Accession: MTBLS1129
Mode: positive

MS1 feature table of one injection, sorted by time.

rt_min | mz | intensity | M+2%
4.20 | 696.269 | 1.2e4 | -
4.20 | 823.115 | 1.2e4 | -
4.20 | 684.245 | 1.1e4 | -
4.20 | 696.438 | 1.1e4 | -
4.20 | 600.798 | 2.1e4 | -
4.20 | 600.229 | 2.1e4 | -
4.20 | 600.087 | 2.0e4 | -
4.20 | 600.371 | 1.7e4 | -
4.20 | 600.658 | 1.6e4 | -
4.20 | 605.813 | 1.3e4 | -
4.20 | 599.522 | 1.2e4 | -
4.20 | 698.260 | 1.2e4 | -
4.20 | 698.092 | 1.1e4 | -
4.20 | 613.526 | 1.1e4 | -
4.20 | 606.806 | 1.1e4 | -
4.20 | 595.076 | 1.1e4 | -
4.20 | 599.805 | 1.1e4 | -
4.20 | 696.929 | 9.3e3 | -
4.20 | 703.615 | 9.3e3 | -
4.20 | 272.936 | 6.8e3 | -
4.21 | 612.809 | 1.8e4 | -
4.21 | 612.666 | 1.6e4 | -
4.21 | 607.229 | 1.2e4 | -
4.21 | 711.771 | 1.2e4 | -
4.21 | 613.661 | 1.2e4 | -
4.21 | 611.961 | 1.2e4 | -
4.21 | 607.796 | 1.1e4 | -
4.21 | 704.432 | 1.1e4 | -
4.21 | 703.775 | 1.1e4 | -
4.21 | 705.266 | 1.1e4 | -
4.21 | 255.945 | 1.1e4 | -
4.21 | 705.428 | 1.0e4 | -
4.21 | 711.115 | 9.6e3 | -
4.21 | 704.268 | 9.0e3 | -
4.21 | 612.110 | 9.0e3 | -
4.21 | 619.240 | 8.1e3 | -
4.21 | 615.956 | 7.4e3 | -
4.21 | 231.907 | 6.6e3 | -
4.21 | 471.184 | 2.4e4 | -
4.21 | 606.375 | 1.5e4 | -
4.21 | 613.379 | 1.4e4 | -
4.21 | 618.963 | 1.3e4 | -
4.21 | 113.963 | 1.2e4 | -
4.21 | 612.961 | 1.2e4 | -
4.21 | 711.941 | 1.2e4 | -
4.21 | 619.662 | 1.1e4 | -
4.21 | 719.277 | 9.8e3 | -
4.21 | 619.520 | 9.0e3 | -
4.21 | 619.960 | 9.0e3 | -
4.21 | 612.256 | 8.3e3 | -
4.21 | 612.525 | 7.9e3 | -
4.21 | 625.385 | 7.6e3 | -
4.21 | 625.957 | 7.5e3 | -
4.21 | 619.382 | 5.8e3 | -
4.22 | 619.107 | 1.0e4 | -
4.22 | 625.815 | 6.3e3 | -
4.22 | 856.524 | 5.9e3 | -
4.22 | 622.813 | 5.6e3 | -
4.22 | 620.378 | 4.9e3 | -
4.23 | 625.245 | 6.9e3 | -
4.23 | 631.684 | 6.7e3 | -
4.23 | 630.972 | 5.8e3 | -
4.23 | 637.826 | 5.2e3 | -
4.23 | 786.597 | 5.9e3 | -
4.26 | 929.307 | 1.5e4 | -
4.26 | 851.866 | 1.4e4 | -
4.27 | 929.130 | 2.4e4 | -
4.27 | 929.494 | 8.9e3 | -
4.27 | 479.141 | 2.8e4 | 108
4.27 | 439.160 | 5.2e3 | -
4.27 | 470.135 | 4.7e3 | -
4.29 | 398.341 | 4.9e4 | -
4.29 | 202.216 | 8.8e3 | -
4.30 | 290.074 | 7.7e3 | -
4.31 | 353.228 | 7.3e3 | -
4.31 | 239.962 | 5.7e3 | -
4.32 | 261.110 | 3.4e4 | -
4.35 | 199.181 | 1.6e4 | -
4.35 | 262.236 | 1.1e4 | -
4.35 | 272.936 | 6.6e3 | -
4.37 | 851.787 | 5.1e3 | -
4.38 | 252.636 | 4.4e4 | -
4.38 | 504.263 | 3.4e4 | -
4.38 | 488.296 | 2.8e4 | -
4.38 | 337.253 | 7.7e3 | -
4.38 | 243.631 | 5.6e3 | -
4.38 | 261.640 | 5.1e3 | -
4.38 | 448.306 | 4.7e3 | -
4.41 | 246.151 | 2.8e4 | -
4.42 | 760.587 | 8.5e3 | -
4.44 | 239.966 | 6.8e3 | -
4.50 | 353.246 | 1.8e4 | -
4.50 | 243.631 | 9.3e3 | -
4.50 | 389.268 | 6.5e3 | -
4.51 | 371.260 | 8.1e3 | -
4.51 | 298.044 | 3.6e4 | -
4.53 | 141.958 | 4.9e3 | -
4.56 | 557.219 | 1.1e4 | -
4.60 | 760.581 | 9.5e3 | -
4.60 | 287.173 | 7.4e3 | -
4.61 | 239.966 | 6.9e3 | -
4.62 | 301.075 | 5.6e3 | -
4.63 | 367.135 | 5.8e3 | -
4.64 | 160.986 | 7.0e3 | -
4.65 | 250.177 | 5.9e3 | -
4.66 | 272.936 | 7.0e3 | -
4.67 | 279.092 | 1.2e4 | -
4.67 | 448.305 | 9.9e3 | -
4.70 | 271.188 | 1.0e4 | -
4.72 | 247.176 | 5.9e3 | -
4.72 | 782.564 | 5.3e3 | -
4.73 | 292.153 | 1.7e4 | -
4.75 | 236.999 | 5.4e3 | -
4.76 | 156.041 | 8.6e3 | -
4.76 | 237.002 | 5.5e3 | -
4.77 | 165.046 | 6.8e3 | -
4.78 | 260.169 | 9.0e3 | -
4.79 | 255.945 | 1.1e4 | -
4.79 | 260.166 | 1.0e4 | -
4.79 | 142.976 | 3.4e4 | -
4.79 | 239.966 | 7.7e3 | -
4.80 | 143.996 | 2.6e4 | -
4.82 | 130.966 | 2.5e4 | -
4.83 | 244.638 | 2.8e4 | -
4.83 | 224.124 | 2.5e4 | -
4.83 | 353.157 | 1.7e4 | -
4.83 | 447.241 | 1.6e4 | -
4.83 | 431.276 | 1.6e4 | -
4.83 | 233.130 | 1.2e4 | -
4.83 | 493.246 | 1.2e4 | -
4.83 | 235.630 | 1.1e4 | -
4.83 | 488.268 | 7.4e3 | -
4.83 | 337.251 | 6.6e3 | -
4.83 | 235.633 | 9.8e3 | -
4.83 | 226.625 | 6.4e3 | -
4.86 | 365.278 | 6.0e3 | -
4.87 | 82.014 | 5.8e3 | -
4.88 | 158.960 | 1.0e4 | -
4.89 | 128.951 | 1.3e4 | -
4.90 | 299.182 | 3.1e4 | -
4.90 | 488.268 | 7.8e3 | -
4.90 | 472.300 | 7.2e3 | -
4.90 | 288.287 | 6.3e3 | -
4.90 | 432.310 | 5.3e3 | -
4.92 | 279.096 | 6.8e3 | -
4.92 | 230.246 | 4.8e4 | -
4.92 | 218.151 | 4.7e3 | -
4.93 | 239.966 | 7.7e3 | -
4.94 | 272.933 | 8.0e3 | -
4.96 | 344.219 | 6.3e3 | -
4.97 | 616.427 | 2.4e4 | -
4.97 | 614.181 | 2.0e4 | -
4.97 | 700.128 | 8.7e3 | -
4.97 | 357.084 | 7.2e3 | -
4.97 | 348.079 | 6.4e3 | -
4.97 | 236.999 | 5.0e3 | -
4.97 | 684.164 | 7.7e3 | -
4.98 | 385.305 | 4.8e3 | -
5.01 | 488.267 | 1.9e4 | -
5.01 | 472.299 | 1.6e4 | -
5.01 | 432.310 | 1.5e4 | -
5.01 | 244.638 | 1.2e4 | -
5.01 | 265.150 | 7.1e3 | -
5.01 | 253.642 | 5.7e3 | -
5.01 | 198.940 | 1.3e4 | -
5.01 | 280.099 | 9.1e3 | -
5.01 | 231.907 | 7.8e3 | -
5.01 | 151.035 | 6.8e3 | -
5.01 | 273.955 | 5.9e3 | -
5.02 | 214.089 | 4.5e4 | -
5.03 | 158.027 | 2.4e4 | -
5.03 | 272.260 | 9.7e3 | -
5.03 | 254.249 | 6.6e3 | -
5.04 | 215.092 | 4.8e3 | -
5.06 | 279.096 | 7.8e3 | -
5.08 | 110.008 | 1.4e4 | -
5.08 | 128.019 | 8.6e3 | -
5.09 | 288.291 | 3.9e4 | -
5.10 | 97.992 | 4.1e4 | -
5.10 | 218.151 | 5.0e3 | -
5.11 | 215.158 | 4.9e4 | -
5.11 | 493.229 | 3.1e4 | -
5.11 | 535.205 | 2.3e4 | 110
5.11 | 492.231 | 1.3e4 | -
5.11 | 318.106 | 1.2e4 | 47
5.11 | 272.933 | 8.1e3 | -
5.12 | 208.943 | 6.0e3 | -
5.13 | 236.999 | 5.1e3 | -
5.13 | 123.040 | 1.3e4 | -
5.14 | 254.249 | 1.6e4 | -
5.14 | 185.114 | 6.5e3 | -
5.14 | 254.246 | 1.5e4 | -
5.14 | 232.927 | 7.7e3 | -
5.16 | 214.252 | 1.2e4 | -
5.16 | 348.990 | 6.1e3 | -
5.16 | 350.986 | 5.7e3 | -
5.16 | 139.018 | 5.4e3 | -
5.18 | 327.179 | 1.1e4 | -
5.19 | 419.240 | 7.8e3 | -
5.19 | 255.945 | 1.2e4 | -
